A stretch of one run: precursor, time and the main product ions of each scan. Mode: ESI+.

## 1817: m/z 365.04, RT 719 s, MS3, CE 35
# m/z | RA
338.1717 | 11
213.9774 | 100
174.9689 | 18

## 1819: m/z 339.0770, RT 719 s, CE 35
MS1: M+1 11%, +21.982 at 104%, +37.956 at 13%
# m/z | RA
191.9820 | 100

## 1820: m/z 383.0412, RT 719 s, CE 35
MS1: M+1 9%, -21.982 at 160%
# m/z | RA
366.1082 | 100
365.3709 | 13
254.0853 | 9

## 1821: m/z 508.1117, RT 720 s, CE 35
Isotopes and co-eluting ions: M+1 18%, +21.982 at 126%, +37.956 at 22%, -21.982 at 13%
# m/z | RA
489.9072 | 8
472.2321 | 10
470.2008 | 7
405.0981 | 11
393.2308 | 5
392.3509 | 8
391.6633 | 5
361.1984 | 100
352.1258 | 4
262.2116 | 4
248.9295 | 4

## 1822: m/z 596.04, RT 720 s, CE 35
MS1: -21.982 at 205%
# m/z | RA
406.1735 | 7
405.0938 | 100
214.0866 | 9

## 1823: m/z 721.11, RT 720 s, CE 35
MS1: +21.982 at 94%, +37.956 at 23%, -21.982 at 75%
# m/z | RA
704.0710 | 40
702.5854 | 72
682.2448 | 25
677.0692 | 49
663.4553 | 87
661.2985 | 49
656.0200 | 39
644.2487 | 27
639.0946 | 33
596.2922 | 100
595.2733 | 61
591.4864 | 34
580.0135 | 29
574.3543 | 35
570.0395 | 79
552.4533 | 71
546.8674 | 25
476.3869 | 26
462.1949 | 69
412.8813 | 31
405.3466 | 25
390.0679 | 31

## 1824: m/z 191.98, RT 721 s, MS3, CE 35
# m/z | RA
174.9991 | 25
173.9621 | 100

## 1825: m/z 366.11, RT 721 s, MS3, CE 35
# m/z | RA
338.1237 | 15
214.0163 | 100
175.0171 | 17

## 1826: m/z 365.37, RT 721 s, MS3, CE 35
# m/z | RA
338.1224 | 12
214.0445 | 100
174.9201 | 18

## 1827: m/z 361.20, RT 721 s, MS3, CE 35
# m/z | RA
344.1044 | 25
297.0962 | 8
213.9865 | 100
206.1481 | 4

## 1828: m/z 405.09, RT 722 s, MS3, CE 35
# m/z | RA
386.9224 | 4
214.0387 | 100

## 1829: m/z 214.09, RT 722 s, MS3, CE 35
# m/z | RA
168.8840 | 100

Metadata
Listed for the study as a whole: food metagenome, blank sample
Instrument: LTQ-FT (Thermo Fisher Scientific)
Sample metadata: organism: food metagenome; food: Cheese (Parmesan)
Study: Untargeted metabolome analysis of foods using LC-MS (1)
